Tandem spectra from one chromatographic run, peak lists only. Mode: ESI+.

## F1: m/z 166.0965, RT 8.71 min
124.090:28 148.080:100

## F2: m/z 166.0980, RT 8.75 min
125.076:9 166.096:100

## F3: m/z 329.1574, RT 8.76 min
207.125:100 207.140:84 216.862:19 221.127:71 255.227:72 256.128:70 259.245:43 273.158:54 309.224:77 312.255:58 327.254:38

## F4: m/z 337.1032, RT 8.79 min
109.105:2 111.116:2 123.113:2 135.123:2 141.131:2 181.093:2 196.173:1 205.192:1 219.097:3 220.131:2 223.241:1 249.143:1 262.259:1 263.153:1 268.265:2 271.119:1 273.136:1 279.151:1 291.145:2 292.058:1 299.060:1 318.281:1 319.144:1 319.185:1 321.316:3 322.320:1 335.136:1 335.181:3 335.258:1 337.103:100

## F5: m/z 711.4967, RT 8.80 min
90.055:2 101.073:3 118.079:2 123.122:2 179.097:3 203.113:2 220.140:2 259.132:1 267.227:1 269.085:2 277.181:2 291.212:2 294.179:2 307.204:2 337.104:3 339.127:1 349.259:2 350.202:2 365.137:1 378.130:2 393.305:2 410.197:2 452.211:2 454.420:2 485.959:2 512.333:2 543.330:1 544.382:1 555.482:1 567.388:2 609.994:2 616.237:2 647.461:2 708.483:2 709.487:3 711.495:100

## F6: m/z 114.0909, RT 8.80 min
108.958:19 114.090:100

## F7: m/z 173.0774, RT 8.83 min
149.940:3 173.080:100

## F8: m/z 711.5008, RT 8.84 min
109.103:1 115.076:1 123.083:1 172.121:1 175.137:1 185.117:1 219.199:1 235.118:1 237.220:1 282.252:1 283.153:1 285.084:1 287.160:1 313.214:1 337.098:2 339.117:1 365.138:1 368.161:1 382.195:1 384.188:1 395.283:1 396.207:1 401.210:1 429.245:1 455.177:1 457.271:2 467.365:1 542.084:1 549.451:1 653.405:1 696.542:1 711.500:100

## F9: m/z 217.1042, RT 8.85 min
216.125:10 216.915:3 217.104:100 217.174:13

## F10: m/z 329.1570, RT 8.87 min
115.074:11 177.121:9 209.157:8 212.202:7 251.128:10 255.122:7 282.274:7 283.161:12 289.144:8 311.158:9 311.219:14 311.293:7 327.147:9 327.175:14 327.291:6 329.155:100

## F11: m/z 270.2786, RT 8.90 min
109.099:13 205.191:9 230.136:12 270.281:100

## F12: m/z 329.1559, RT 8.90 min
137.062:17 141.054:9 167.071:4 174.991:13 181.112:8 197.077:11 220.213:8 267.152:12 269.169:6 269.244:10 270.281:10 275.189:4 283.158:13 290.240:5 292.165:5 294.248:15 311.189:6 313.173:10 327.241:9 327.274:9 329.157:100

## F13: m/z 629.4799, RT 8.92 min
175.138:21 200.111:9 223.065:11 223.093:6 230.134:9 233.173:10 237.216:8 253.140:8 273.192:20 285.237:10 285.285:8 287.197:7 299.197:8 300.293:10 301.217:100 309.225:9 311.260:38 313.273:15 317.179:12 329.247:15 330.255:7 347.226:7 348.220:9 371.096:7 373.311:10 375.247:21 375.278:12 376.275:9 377.164:8 427.222:7 611.469:33 612.473:13 626.330:9 627.357:7 627.448:20 629.484:31

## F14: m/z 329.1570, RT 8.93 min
81.868:39 99.043:74 151.156:90 163.074:75 165.069:26 197.115:74 223.128:80 233.217:77 235.198:71 249.158:83 250.997:46 255.126:52 283.149:61 327.144:100

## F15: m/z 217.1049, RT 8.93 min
217.102:100

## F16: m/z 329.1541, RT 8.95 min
131.086:36 155.073:30 254.102:18 255.119:19 270.283:16 286.155:30 295.192:23 311.225:24 314.200:17 324.934:8 327.145:20 327.175:11 327.252:46 329.155:100

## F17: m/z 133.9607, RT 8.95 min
122.964:17 123.964:100 133.958:17

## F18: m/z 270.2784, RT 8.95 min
120.108:8 120.132:4 135.115:15 149.125:10 155.103:12 213.124:16 227.111:20 235.130:11 240.227:13 268.159:12 270.282:100

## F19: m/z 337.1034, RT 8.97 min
95.085:7 123.041:3 123.078:3 143.105:2 149.128:3 151.069:3 163.150:3 170.156:2 175.105:2 194.197:5 195.185:3 207.211:1 213.184:2 226.213:2 237.168:4 243.211:4 259.209:1 273.255:3 291.271:5 292.098:3 295.174:2 311.113:1 321.318:5 335.142:3 335.187:3 335.217:6 335.248:2 335.279:2 337.106:100

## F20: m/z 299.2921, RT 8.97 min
101.060:39 149.134:18 157.125:16 168.137:16 169.119:15 187.167:15 193.190:20 195.206:15 213.107:17 219.207:14 226.091:12 239.192:10 240.223:12 258.171:17 258.249:20 271.260:100 271.734:5 282.274:13 283.132:20 289.278:16 289.701:11

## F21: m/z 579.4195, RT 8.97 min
99.079:3 117.090:2 137.129:3 143.106:5 167.136:2 193.053:4 199.169:3 261.228:4 267.226:2 270.157:3 285.244:3 293.177:3 299.262:4 299.305:4 307.276:3 311.257:3 312.250:4 317.156:3 319.185:3 326.244:3 337.225:3 342.269:2 350.302:3 410.186:4 416.222:3 419.327:3 546.441:2 563.503:2 576.433:5 576.493:9 577.309:4 577.356:5 577.429:5 577.479:12 577.516:7 579.422:100

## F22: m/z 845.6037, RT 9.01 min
137.095:3 159.133:3 175.134:6 203.128:3 210.917:3 227.196:3 228.205:3 233.166:3 236.959:5 245.932:3 246.924:2 248.918:3 256.237:3 274.204:3 299.927:5 319.922:4 337.945:3 340.927:3 357.951:3 359.943:3 393.269:4 431.947:6 523.963:3 543.958:8 563.960:4 583.953:5 635.959:4 655.975:3 675.985:13 676.032:3 695.967:2 767.527:2 808.001:100 836.599:3 843.512:3 845.599:52

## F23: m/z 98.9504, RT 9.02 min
98.076:39 98.946:30 99.055:100 99.170:4

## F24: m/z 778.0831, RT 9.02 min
87.047:10 113.071:4 117.090:4 121.102:3 135.104:3 149.093:3 164.958:4 175.139:6 176.138:4 203.130:5 225.180:4 225.932:4 227.201:36 227.925:4 229.142:4 255.234:6 283.262:5 291.211:5 317.939:9 338.927:3 359.008:3 364.003:3 429.948:6 541.963:7 561.970:15 562.991:3 579.979:5 581.979:7 693.991:100 694.998:8 702.512:4 736.039:39 737.022:6 770.521:3 774.530:6 778.080:30

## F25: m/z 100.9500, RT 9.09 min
100.075:100 100.949:23 101.070:21

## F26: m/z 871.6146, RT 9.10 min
93.095:4 117.092:3 199.165:2 200.175:3 207.122:3 227.199:4 228.208:2 256.139:3 277.164:2 277.225:1 282.244:5 282.265:3 291.215:2 310.284:2 315.236:4 321.215:2 327.747:3 332.183:3 337.112:2 347.273:4 393.250:1 412.247:2 486.289:2 511.328:2 529.191:2 545.518:3 617.229:2 671.440:2 672.420:2 699.430:2 727.489:3 851.641:1 867.669:7 868.662:3 869.665:2 871.616:100

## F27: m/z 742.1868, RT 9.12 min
87.046:5 97.097:5 117.092:6 167.057:16 177.110:5 221.082:8 233.176:5 239.098:12 240.101:10 265.023:5 266.021:5 281.054:17 283.048:5 285.009:10 299.063:100 300.067:36 301.062:12 302.063:7 326.964:8 341.019:13 344.971:5 355.070:14 356.067:6 357.074:6 359.028:21 374.070:7 415.045:10 429.091:28 430.095:7 431.086:10 445.124:6 503.107:46 504.114:26 505.107:26 506.105:6 521.152:6

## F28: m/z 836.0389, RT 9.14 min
115.077:24 117.093:66 145.097:15 173.124:13 175.132:41 186.121:13 200.182:19 203.130:28 218.144:16 228.207:18 228.908:14 233.179:14 234.181:19 241.223:35 244.167:35 267.200:13 269.243:21 271.137:12 291.214:23 313.196:14 320.918:15 322.919:13 339.944:14 366.998:13 371.251:13 429.295:14 449.351:16 463.363:15 469.985:16 619.425:14 661.461:15 675.995:14 679.512:14 807.995:100 809.012:24 836.050:74

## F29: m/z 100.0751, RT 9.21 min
99.058:17 100.046:12 100.074:100 100.114:19

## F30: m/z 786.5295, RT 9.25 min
123.091:11 124.086:100 125.073:4 125.090:7 128.113:6 203.126:4 256.238:4 261.165:3 283.116:3 285.241:3 291.218:8 307.113:3 312.058:3 327.089:4 383.147:10 384.150:5 439.200:29 440.203:6 475.300:5 495.267:17 496.265:6 497.309:3 523.321:4 551.329:17 552.335:10 562.394:5 607.385:23 608.395:14 609.408:3 659.430:3 663.456:58 663.568:4 664.462:23 665.469:4 686.409:5 786.541:5

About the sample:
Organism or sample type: Homo sapiens
Acquired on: maXis
Preparation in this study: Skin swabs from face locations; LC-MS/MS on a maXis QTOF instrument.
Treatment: Colgate facial cleanser
Material: facial skin swab
Time: day 14, 88 hours after use
Dataset: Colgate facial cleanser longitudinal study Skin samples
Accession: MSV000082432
